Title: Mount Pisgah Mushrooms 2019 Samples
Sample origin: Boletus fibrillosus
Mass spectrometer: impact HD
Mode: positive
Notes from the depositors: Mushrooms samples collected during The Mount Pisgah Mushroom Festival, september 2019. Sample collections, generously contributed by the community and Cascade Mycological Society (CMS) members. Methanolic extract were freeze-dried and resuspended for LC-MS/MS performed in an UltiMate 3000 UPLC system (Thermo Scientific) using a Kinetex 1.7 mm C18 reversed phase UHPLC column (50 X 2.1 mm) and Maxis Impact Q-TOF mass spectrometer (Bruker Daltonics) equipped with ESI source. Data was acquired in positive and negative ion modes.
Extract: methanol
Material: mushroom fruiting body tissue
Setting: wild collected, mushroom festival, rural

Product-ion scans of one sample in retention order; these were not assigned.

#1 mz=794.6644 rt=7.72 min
peak_mz <- c(72.0524, 124.0151, 157.0999, 184.0576, 236.1339, 456.3637, 474.3716, 475.3841, 480.3602, 481.3697, 482.3755, 498.3744, 499.3737, 500.3872, 501.3847, 503.4271, 511.2888, 512.2977, 530.4452, 535.2825, 536.2745, 575.5068, 615.4951, 616.4949, 736.6107, 737.6144, 738.6166, 739.6192, 760.6208, 762.6337, 776.6093, 777.6051, 791.5301, 791.6363, 792.5355, 792.6671)
i <- c(1, 1, 2, 2, 5, 3, 10, 6, 2, 1, 1, 5, 1, 4, 1, 1, 5, 2, 3, 6, 1, 2, 4, 2, 100, 46, 15, 2, 2, 2, 3, 1, 51, 1, 28, 10)

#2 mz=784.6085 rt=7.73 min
peak_mz <- c(86.0667, 124.9745, 184.0537, 185.0565, 186.0590, 207.9804, 415.2778, 575.5025, 697.5391, 698.5428, 699.5469, 710.5709, 711.5759, 712.5775, 739.4304, 782.5013, 782.5735, 784.6083)
i <- c(1, 3, 100, 6, 1, 9, 2, 2, 35, 15, 4, 6, 2, 1, 1, 1, 7, 25)

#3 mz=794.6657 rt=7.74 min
peak_mz <- c(120.9349, 176.0451, 184.0535, 223.9570, 227.1108, 236.1350, 303.2168, 474.3727, 475.3749, 480.3674, 498.3757, 499.4025, 500.3857, 530.4360, 575.4982, 576.5021, 611.4664, 735.6024, 736.5328, 736.6105, 737.6148, 738.6205, 739.6273, 740.5889, 760.6091, 762.6459, 763.4323, 776.5981, 777.6150, 791.5347, 791.6355, 792.4686, 792.5477, 792.6027, 792.6752, 794.6538)
i <- c(1, 1, 3, 1, 1, 5, 1, 14, 4, 2, 7, 2, 4, 3, 1, 2, 1, 1, 2, 100, 53, 13, 3, 1, 2, 1, 1, 3, 1, 5, 2, 1, 4, 3, 13, 2)

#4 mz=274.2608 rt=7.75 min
peak_mz <- c(88.0450, 102.0648, 106.0565, 191.0670, 228.2144, 231.1031, 254.2290, 256.2473, 257.2537, 274.2610)
i <- c(10, 4, 7, 5, 4, 4, 8, 13, 6, 100)

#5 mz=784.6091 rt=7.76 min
peak_mz <- c(86.0672, 124.9761, 184.0540, 185.0566, 207.9801, 415.2785, 575.5017, 697.5406, 698.5432, 699.5466, 710.5707, 711.5742, 782.4979, 782.5742, 784.6108)
i <- c(1, 2, 100, 6, 8, 2, 1, 35, 18, 4, 6, 3, 1, 7, 27)

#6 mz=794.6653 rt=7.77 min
peak_mz <- c(105.0413, 233.0611, 236.1321, 456.3607, 474.3771, 475.3755, 476.3893, 480.3695, 498.3752, 499.3797, 500.4059, 530.4373, 575.4800, 709.4242, 736.6109, 737.6152, 738.6179, 739.6191, 755.4102, 756.4028, 759.5714, 760.6057, 776.5912, 777.6256, 778.6241, 791.4160, 791.5261, 791.5977, 792.5323, 792.5729, 792.6772)
i <- c(1, 1, 5, 2, 11, 4, 2, 2, 8, 2, 1, 1, 1, 1, 100, 51, 13, 3, 1, 1, 1, 1, 2, 2, 1, 1, 4, 2, 1, 2, 11)

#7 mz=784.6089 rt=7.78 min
peak_mz <- c(86.0674, 124.9740, 184.0539, 185.0570, 186.0577, 207.9804, 415.2772, 417.2916, 575.5003, 697.5402, 698.5440, 699.5454, 710.5723, 711.5776, 782.4982, 782.5759, 784.6086)
i <- c(1, 2, 100, 6, 1, 8, 2, 2, 2, 42, 20, 4, 6, 3, 2, 8, 27)

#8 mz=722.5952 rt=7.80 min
peak_mz <- c(102.0269, 109.0764, 120.9412, 130.0611, 131.0639, 133.0613, 195.1197, 222.1168, 380.3074, 381.3089, 414.3504, 459.2401, 460.3578, 461.3657, 462.2018, 484.3609, 485.3607, 575.5014, 576.5024, 599.4984, 600.5068, 601.5192, 602.5201, 603.5219, 621.4860, 622.4930, 623.5005, 624.5026, 625.5069, 676.6051, 685.4293, 719.4568, 719.5751, 720.4684, 720.5933, 722.5936)
i <- c(7, 8, 21, 15, 5, 5, 8, 22, 15, 8, 7, 6, 36, 12, 5, 14, 7, 6, 8, 19, 9, 53, 19, 7, 15, 12, 79, 20, 10, 6, 7, 21, 7, 13, 6, 100)

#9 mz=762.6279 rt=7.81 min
peak_mz <- c(144.0793, 162.0909, 236.1339, 237.1365, 393.2906, 480.3640, 481.3676, 482.3800, 483.3853, 498.3758, 499.3791, 500.3911, 501.3960, 502.3979, 575.5023, 576.5040, 601.5165, 602.5225, 671.5229, 672.5276, 673.5293, 674.5284, 684.5535, 685.5600, 686.5593, 758.5936, 759.5965, 760.6049, 762.6273)
i <- c(1, 1, 11, 1, 1, 4, 1, 4, 1, 13, 4, 30, 9, 2, 3, 2, 1, 1, 4, 17, 5, 1, 1, 3, 1, 1, 13, 5, 100)

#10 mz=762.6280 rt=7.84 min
peak_mz <- c(144.0787, 162.0920, 236.1343, 237.1356, 416.2805, 480.3632, 481.3691, 482.3797, 483.3844, 498.3761, 499.3797, 500.3918, 501.3960, 502.3986, 575.5025, 576.5063, 601.5190, 671.5227, 672.5275, 673.5309, 674.5342, 684.5593, 685.5604, 686.5629, 758.5956, 759.5978, 760.6028, 762.6276)
i <- c(2, 1, 10, 1, 1, 4, 1, 5, 1, 14, 5, 31, 9, 2, 4, 1, 1, 4, 17, 5, 1, 1, 3, 1, 1, 12, 5, 100)

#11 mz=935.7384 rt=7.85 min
peak_mz <- c(278.2101, 319.2134, 321.2293, 432.3485, 595.4772, 599.5088, 637.4807, 639.5031, 640.5058, 653.4792, 654.4781, 655.4838, 672.5288, 697.5555, 736.6123, 737.6239, 745.4867, 758.5931, 759.5898, 762.6408, 784.6191, 851.7205, 878.7769, 931.7134, 932.1605, 932.6559, 932.7123, 932.7905, 933.1583, 933.6268, 933.7146, 934.0002, 935.7385)
i <- c(1, 2, 1, 1, 1, 1, 1, 7, 2, 7, 2, 1, 2, 1, 1, 1, 1, 3, 3, 1, 2, 1, 1, 1, 1, 2, 2, 1, 2, 1, 15, 2, 100)

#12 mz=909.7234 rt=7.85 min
peak_mz <- c(118.0614, 317.1996, 319.2152, 320.2192, 461.1986, 498.3757, 499.3779, 613.4789, 614.4907, 653.4796, 654.4800, 671.5162, 672.5253, 697.5306, 736.6144, 737.6102, 738.6188, 741.4412, 741.6224, 743.4635, 758.5925, 759.5788, 759.6186, 760.6104, 762.6338, 784.6199, 852.7208, 853.7250, 906.6889, 907.7023, 909.7231)
i <- c(1, 2, 5, 1, 1, 9, 5, 7, 3, 5, 2, 1, 1, 1, 3, 1, 1, 1, 1, 2, 6, 2, 2, 1, 2, 1, 1, 1, 2, 9, 100)

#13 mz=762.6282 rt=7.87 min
peak_mz <- c(144.0792, 162.0919, 236.1342, 237.1383, 393.2941, 416.2806, 480.3655, 481.3686, 482.3804, 483.3849, 498.3759, 499.3798, 500.3915, 501.3960, 502.3988, 575.5046, 576.5051, 601.5184, 671.5234, 672.5270, 673.5299, 674.5327, 684.5532, 685.5591, 686.5623, 758.5971, 759.5983, 760.6050, 762.6280)
i <- c(1, 1, 10, 1, 1, 1, 4, 1, 5, 1, 14, 5, 30, 9, 2, 3, 1, 1, 4, 18, 5, 1, 1, 3, 1, 1, 12, 6, 100)

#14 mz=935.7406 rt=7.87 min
peak_mz <- c(124.9190, 180.1317, 184.0538, 261.2086, 313.2589, 317.2020, 319.2167, 335.2487, 339.2785, 599.5089, 600.4977, 638.4887, 639.5009, 640.5013, 641.5244, 653.4788, 654.4844, 671.5334, 736.6146, 737.6052, 743.4551, 758.5921, 759.6106, 763.6257, 765.4343, 784.6101, 785.6075, 804.5749, 853.7250, 878.7234, 931.6373, 932.1489, 932.6430, 932.7012, 933.7195, 935.7371)
i <- c(1, 1, 1, 1, 1, 2, 3, 1, 1, 1, 1, 1, 6, 2, 1, 4, 3, 2, 2, 1, 1, 2, 3, 1, 1, 2, 1, 2, 1, 1, 1, 2, 1, 2, 14, 100)

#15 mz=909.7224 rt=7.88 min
peak_mz <- c(122.0811, 263.2187, 301.2005, 319.2163, 498.3769, 499.3778, 575.5005, 601.5158, 613.4808, 614.4791, 615.4824, 653.4730, 654.4798, 671.5270, 672.5356, 718.4502, 736.6060, 737.6136, 738.6069, 739.4351, 741.4467, 743.4454, 744.4493, 758.5912, 759.5972, 760.4891, 762.6270, 784.6088, 785.6173, 786.6170, 852.7249, 906.7022, 907.7071, 909.7216)
i <- c(1, 1, 1, 4, 5, 3, 1, 1, 10, 3, 2, 4, 3, 1, 2, 1, 1, 2, 1, 1, 2, 1, 1, 4, 3, 1, 1, 4, 2, 1, 1, 2, 13, 100)

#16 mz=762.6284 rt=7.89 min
peak_mz <- c(144.0785, 162.0907, 236.1338, 237.1375, 393.2917, 415.2747, 480.3663, 481.3677, 482.3802, 483.3846, 498.3763, 499.3800, 500.3918, 501.3950, 502.4012, 575.5024, 576.5052, 601.5201, 671.5265, 672.5278, 673.5312, 674.5359, 684.5570, 685.5601, 686.5616, 758.5928, 759.5984, 760.6056, 762.6284)
i <- c(2, 1, 10, 1, 1, 1, 4, 1, 4, 1, 13, 4, 30, 9, 2, 3, 1, 1, 5, 17, 5, 1, 1, 3, 1, 1, 13, 5, 100)

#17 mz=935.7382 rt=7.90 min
peak_mz <- c(175.1310, 184.0527, 259.1928, 317.2021, 319.2162, 320.2112, 335.2098, 339.2879, 599.5095, 638.4761, 639.4985, 640.4984, 651.4833, 653.4771, 654.4846, 655.4935, 671.5320, 697.5707, 739.4409, 758.5959, 759.5958, 762.6343, 763.6395, 784.6085, 785.6083, 804.5547, 851.7079, 852.7321, 879.7406, 932.1442, 932.7047, 932.7830, 933.1766, 933.7245, 935.7374)
i <- c(1, 1, 1, 1, 3, 1, 1, 1, 1, 1, 6, 3, 1, 5, 2, 1, 1, 1, 1, 3, 3, 1, 1, 2, 1, 1, 1, 1, 1, 1, 2, 1, 1, 13, 100)

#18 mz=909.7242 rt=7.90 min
peak_mz <- c(101.0404, 221.0700, 317.1936, 319.2132, 461.2000, 498.3752, 499.3827, 575.4969, 611.4656, 613.4789, 614.4793, 615.4878, 652.4505, 653.4707, 654.4827, 655.4847, 671.5202, 697.5444, 717.4648, 718.4501, 719.4529, 736.6103, 741.4534, 743.4650, 744.4717, 758.5859, 759.5989, 784.6105, 785.6188, 906.7283, 907.7050, 909.7228)
i <- c(2, 1, 1, 4, 1, 10, 2, 1, 2, 8, 5, 2, 1, 5, 2, 1, 3, 2, 1, 1, 1, 1, 1, 3, 1, 6, 1, 4, 1, 1, 14, 100)

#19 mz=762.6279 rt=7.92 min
peak_mz <- c(144.0787, 162.0903, 200.1093, 236.1340, 237.1373, 393.2922, 480.3649, 481.3681, 482.3799, 483.3854, 498.3754, 499.3799, 500.3915, 501.3954, 502.3971, 575.5029, 576.5055, 601.5200, 671.5232, 672.5277, 673.5284, 674.5336, 684.5568, 685.5592, 686.5620, 758.5913, 759.5972, 760.6030, 762.6279)
i <- c(1, 1, 1, 11, 1, 1, 4, 1, 4, 1, 15, 5, 32, 9, 2, 3, 1, 1, 5, 18, 5, 1, 1, 3, 1, 1, 12, 6, 100)

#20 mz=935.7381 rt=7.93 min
peak_mz <- c(95.0568, 123.0176, 243.1917, 261.2063, 317.2114, 319.2136, 501.3878, 595.4761, 599.5029, 635.4647, 637.4860, 639.4965, 640.5042, 641.5083, 653.4785, 654.4152, 654.4780, 655.4941, 671.5196, 739.4249, 745.4714, 758.5991, 759.5970, 784.6100, 785.6086, 847.6641, 848.6710, 851.6951, 877.7402, 879.7523, 926.9581, 932.1606, 932.7239, 933.5536, 933.7219, 935.7383)
i <- c(1, 1, 1, 1, 1, 4, 1, 1, 1, 1, 1, 9, 3, 1, 3, 1, 2, 1, 1, 1, 1, 4, 1, 1, 2, 1, 1, 1, 1, 1, 1, 1, 2, 1, 19, 100)

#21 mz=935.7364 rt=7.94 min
peak_mz <- c(97.0760, 274.2640, 317.1980, 319.2146, 320.2357, 575.4936, 599.5081, 621.4680, 637.4816, 639.4989, 640.4932, 641.5043, 651.4573, 652.4706, 653.4736, 654.4802, 657.5309, 671.5245, 697.5416, 736.6027, 739.4291, 758.5990, 759.5973, 762.6277, 763.6201, 765.4517, 784.6162, 785.5923, 804.5667, 847.6601, 848.6883, 878.7440, 931.7495, 932.7064, 933.7207, 935.7379)
i <- c(1, 1, 1, 3, 1, 1, 1, 1, 1, 9, 3, 1, 1, 1, 5, 2, 1, 1, 1, 1, 1, 3, 2, 1, 1, 1, 2, 1, 1, 1, 1, 1, 1, 2, 18, 100)

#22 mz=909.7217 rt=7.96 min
peak_mz <- c(317.1978, 318.1963, 498.3778, 499.3741, 500.3792, 613.4849, 653.4664, 654.4784, 671.5188, 684.5461, 697.5515, 698.5491, 717.4397, 737.6096, 739.4351, 743.4573, 758.5961, 759.6046, 762.6304, 765.4321, 784.6083, 785.6208, 906.4811, 906.6832, 907.7020, 909.7210)
i <- c(3, 4, 21, 9, 4, 5, 5, 3, 8, 3, 4, 6, 4, 4, 4, 7, 15, 5, 3, 3, 8, 6, 3, 3, 54, 100)

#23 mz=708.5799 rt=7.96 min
peak_mz <- c(70.0333, 116.0445, 172.0741, 208.1019, 303.2196, 329.2836, 337.2545, 340.2778, 378.2838, 424.3368, 428.3285, 439.2042, 446.3434, 447.3522, 470.3412, 471.3474, 472.3640, 474.3788, 495.2635, 530.3672, 551.3267, 552.3192, 595.4705, 607.3905, 608.3918, 609.3934, 611.4606, 663.4542, 664.4519, 674.6077, 675.6102, 705.4771, 705.5379, 705.6082, 706.5261, 708.5762)
i <- c(13, 18, 15, 32, 6, 9, 7, 7, 12, 6, 6, 8, 48, 12, 33, 18, 6, 14, 19, 7, 20, 7, 7, 22, 13, 10, 22, 18, 17, 20, 16, 8, 12, 8, 6, 100)

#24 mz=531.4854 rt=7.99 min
peak_mz <- c(123.0173, 167.0081, 237.0985, 365.0978, 529.4023, 531.4816)
i <- c(3, 3, 4, 15, 4, 100)

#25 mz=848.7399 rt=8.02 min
peak_mz <- c(236.1348, 299.0586, 461.1987, 480.3667, 496.3580, 498.3785, 499.3719, 500.3889, 566.4672, 584.4926, 585.5004, 586.5045, 587.5117, 697.5427, 698.5524, 699.5594, 710.5792, 717.4398, 719.4567, 736.6198, 737.6104, 739.4348, 762.6166, 784.6088, 785.6051, 786.5088, 786.6097, 788.6397, 830.6944, 831.6921, 845.5588, 845.6313, 846.5657, 846.7206, 848.7394)
i <- c(16, 3, 4, 5, 3, 8, 3, 4, 4, 13, 4, 18, 3, 15, 9, 4, 3, 6, 3, 7, 8, 5, 6, 24, 19, 3, 4, 3, 9, 5, 3, 4, 3, 33, 100)

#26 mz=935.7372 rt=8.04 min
peak_mz <- c(317.1960, 318.2019, 637.4874, 639.5005, 640.5001, 651.4311, 652.4644, 653.4812, 654.4735, 671.5256, 697.5336, 736.6012, 739.4330, 758.5974, 759.5963, 763.6185, 765.4655, 784.6093, 804.5746, 847.6923, 848.6742, 931.7234, 932.2415, 932.7150, 933.2277, 933.7224, 935.7374)
i <- c(7, 3, 7, 7, 5, 3, 3, 8, 4, 4, 2, 3, 3, 10, 5, 2, 2, 4, 3, 3, 3, 2, 3, 5, 5, 100, 73)

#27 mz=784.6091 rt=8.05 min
peak_mz <- c(86.0673, 113.0344, 124.9745, 184.0539, 185.0566, 207.9800, 345.2669, 393.2968, 395.3069, 415.2746, 417.2902, 418.3036, 446.3542, 502.3459, 575.5003, 681.5411, 696.5211, 697.5400, 698.5436, 699.5446, 700.5480, 710.5723, 711.5731, 712.5840, 725.5421, 739.4263, 781.6673, 782.4958, 782.5718, 784.6086)
i <- c(1, 1, 1, 100, 5, 7, 2, 1, 1, 4, 4, 1, 1, 1, 2, 1, 1, 97, 44, 10, 2, 13, 7, 2, 2, 2, 1, 1, 8, 62)

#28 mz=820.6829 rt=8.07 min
peak_mz <- c(162.9364, 184.8686, 377.3104, 378.3178, 475.3813, 482.3871, 483.3814, 498.3771, 499.3921, 500.3912, 501.4043, 558.4628, 575.5039, 637.4701, 671.5317, 672.5220, 673.5322, 684.5522, 685.5605, 686.5543, 736.6075, 737.6108, 739.4120, 758.5936, 759.5969, 760.6069, 761.6073, 762.6260, 763.6337, 764.6315, 765.6288, 817.5134, 817.6046, 818.5692, 818.6238, 818.6828)
i <- c(2, 2, 2, 3, 3, 5, 3, 7, 2, 16, 2, 2, 4, 3, 18, 12, 5, 2, 3, 2, 10, 3, 2, 26, 32, 8, 3, 100, 52, 15, 3, 2, 4, 3, 3, 3)

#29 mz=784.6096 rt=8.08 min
peak_mz <- c(86.0672, 113.0332, 124.9748, 142.0988, 184.0539, 185.0575, 207.9809, 345.2701, 393.2924, 415.2746, 417.2926, 419.3052, 446.3542, 502.3464, 504.3576, 681.5468, 682.5456, 695.5240, 697.5402, 698.5428, 699.5485, 700.5464, 710.5732, 711.5781, 712.5732, 725.5333, 726.5311, 739.4286, 782.5100, 782.5738, 784.6085)
i <- c(1, 1, 2, 1, 92, 5, 7, 2, 2, 4, 3, 2, 2, 2, 1, 2, 1, 2, 100, 50, 12, 2, 15, 8, 2, 2, 1, 2, 2, 7, 69)

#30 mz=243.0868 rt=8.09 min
peak_mz <- c(79.0254, 131.0610, 154.0569, 159.0615, 176.0448, 183.0612, 184.9594, 187.0564, 199.2072, 215.0525, 215.0878, 225.0759, 227.0557, 228.0602, 243.0875)
i <- c(5, 5, 6, 13, 8, 12, 8, 100, 7, 20, 47, 16, 7, 24, 65)

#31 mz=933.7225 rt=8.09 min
peak_mz <- c(177.1064, 184.0548, 277.2041, 317.1965, 319.2157, 637.4758, 639.4930, 651.4656, 652.4695, 671.5208, 672.5301, 717.4662, 736.6110, 738.5945, 758.5903, 759.5984, 762.6276, 763.6298, 784.6064, 785.6304, 804.5516, 847.6679, 877.7424, 930.2305, 930.6957, 931.1514, 931.2285, 931.7043, 933.7220)
i <- c(2, 3, 2, 5, 2, 7, 4, 4, 2, 3, 2, 2, 4, 2, 8, 2, 7, 2, 7, 3, 5, 2, 4, 28, 3, 2, 17, 7, 100)

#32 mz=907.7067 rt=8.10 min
peak_mz <- c(305.9660, 317.1987, 406.3027, 498.3762, 611.4611, 612.4650, 613.4852, 614.4846, 651.4611, 652.4771, 653.4941, 671.5293, 672.5134, 697.5380, 717.4431, 736.6061, 737.6362, 741.4525, 743.4572, 744.4578, 758.5934, 759.5959, 762.6195, 763.6347, 784.6067, 785.6153, 858.5431, 904.5099, 905.6823, 907.7052)
i <- c(2, 6, 2, 8, 3, 4, 5, 2, 2, 2, 2, 6, 2, 6, 2, 8, 4, 2, 3, 3, 8, 5, 2, 2, 7, 4, 2, 2, 4, 100)

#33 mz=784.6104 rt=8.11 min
peak_mz <- c(113.0332, 124.9747, 142.0977, 184.0541, 185.0581, 207.9805, 345.2690, 393.2907, 395.3061, 415.2776, 417.2887, 419.3018, 446.3567, 681.5453, 695.5228, 697.5400, 698.5445, 699.5467, 700.5496, 710.5748, 711.5763, 712.5795, 725.5390, 725.5989, 739.4318, 782.4949, 782.5739, 784.6105)
i <- c(2, 2, 1, 91, 6, 6, 1, 2, 1, 5, 3, 2, 2, 2, 2, 100, 53, 12, 2, 14, 7, 3, 2, 1, 2, 1, 7, 68)

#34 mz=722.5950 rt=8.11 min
peak_mz <- c(84.0508, 93.0398, 102.0251, 109.0735, 120.9421, 130.0617, 194.0828, 222.1174, 263.2206, 265.2380, 380.3117, 381.3073, 414.3521, 439.2187, 439.3879, 460.3579, 461.3615, 462.2015, 484.3608, 485.3659, 575.5021, 599.5033, 600.5124, 601.5187, 602.5262, 621.4842, 622.4882, 623.4980, 624.5008, 625.5104, 676.5927, 677.5898, 685.4397, 719.4552, 720.4627, 722.5940)
i <- c(11, 5, 5, 6, 7, 27, 3, 18, 5, 5, 8, 5, 8, 10, 4, 49, 13, 5, 22, 9, 4, 12, 9, 34, 16, 13, 9, 43, 10, 5, 8, 4, 7, 20, 5, 100)

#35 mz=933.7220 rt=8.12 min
peak_mz <- c(124.0642, 277.2074, 280.2169, 317.1963, 319.2115, 344.1883, 502.3542, 601.5182, 637.4790, 639.4930, 651.4750, 653.4800, 671.5156, 672.5156, 736.6156, 758.5932, 759.5928, 760.5789, 762.6332, 763.6423, 784.6042, 785.6278, 804.5506, 877.7294, 930.2368, 930.6780, 930.7540, 931.2303, 931.6425, 931.7028, 933.7219)
i <- c(2, 2, 2, 6, 3, 2, 2, 2, 3, 8, 5, 3, 3, 2, 2, 3, 4, 2, 4, 2, 8, 3, 6, 2, 23, 2, 3, 20, 3, 10, 100)

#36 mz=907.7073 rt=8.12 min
peak_mz <- c(277.2007, 305.9700, 317.1948, 498.3752, 499.3763, 573.4774, 611.4629, 612.4691, 613.4799, 614.4780, 651.4666, 652.4631, 653.4751, 671.5275, 672.5198, 697.5361, 736.6115, 737.6249, 738.6180, 741.4421, 743.4625, 758.5916, 759.5934, 760.5952, 762.6430, 784.6057, 785.6172, 848.7364, 849.7465, 905.6912, 907.7030)
i <- c(2, 3, 8, 9, 2, 2, 6, 3, 4, 2, 4, 3, 2, 3, 4, 3, 5, 7, 3, 4, 2, 7, 8, 2, 2, 10, 3, 3, 3, 4, 100)

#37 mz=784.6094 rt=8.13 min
peak_mz <- c(86.0676, 124.9756, 142.0977, 184.0540, 185.0570, 207.9814, 345.2657, 393.2908, 395.3057, 415.2740, 416.2754, 417.2939, 419.3045, 428.3123, 446.3557, 502.3465, 575.5092, 681.5446, 695.5252, 697.5403, 698.5433, 699.5487, 700.5467, 710.5720, 711.5733, 712.5788, 725.5360, 725.6030, 726.5445, 739.4307, 740.6142, 782.4984, 782.5756, 784.6097)
i <- c(2, 1, 1, 77, 5, 8, 2, 2, 1, 4, 1, 3, 3, 1, 2, 1, 1, 2, 2, 100, 50, 10, 3, 16, 8, 2, 3, 1, 1, 2, 1, 1, 9, 75)

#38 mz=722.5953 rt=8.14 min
peak_mz <- c(84.0529, 109.0764, 116.0450, 120.9410, 130.0623, 131.0671, 177.0937, 222.1165, 263.2223, 337.2582, 380.3050, 414.3523, 439.2150, 460.3561, 461.3635, 484.3623, 485.3603, 576.5045, 599.5067, 600.5038, 601.5210, 602.5234, 603.5299, 607.4044, 621.4847, 622.4935, 623.5034, 624.5081, 663.4597, 676.5915, 677.5923, 685.4354, 719.4568, 719.5996, 720.4634, 722.5962)
i <- c(9, 4, 4, 23, 25, 3, 4, 16, 4, 3, 7, 8, 5, 42, 9, 24, 9, 4, 11, 6, 30, 13, 5, 4, 17, 11, 35, 8, 3, 5, 4, 5, 17, 5, 6, 100)

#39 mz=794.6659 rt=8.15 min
peak_mz <- c(105.0435, 109.0737, 124.0136, 236.1369, 456.3650, 474.3729, 475.3794, 476.3915, 480.3697, 498.3790, 499.3786, 513.3531, 530.4345, 531.4375, 599.5223, 736.6118, 736.8379, 737.6147, 738.6181, 739.6371, 791.4041, 792.6158, 792.6760)
i <- c(1, 1, 1, 3, 2, 16, 4, 1, 2, 5, 2, 1, 3, 3, 2, 100, 1, 56, 15, 1, 1, 2, 14)

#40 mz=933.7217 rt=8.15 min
peak_mz <- c(179.1229, 233.2264, 317.1998, 318.1982, 599.5124, 637.4701, 638.4803, 639.4958, 640.5055, 651.4564, 652.4658, 653.4796, 697.5453, 736.6038, 739.4230, 758.6018, 759.5991, 760.6011, 762.6292, 763.6411, 784.6116, 785.6116, 804.5626, 931.4792, 931.7029, 933.7214)
i <- c(1, 1, 9, 2, 2, 3, 3, 2, 1, 4, 2, 2, 3, 2, 1, 5, 3, 2, 2, 3, 3, 2, 1, 1, 7, 100)
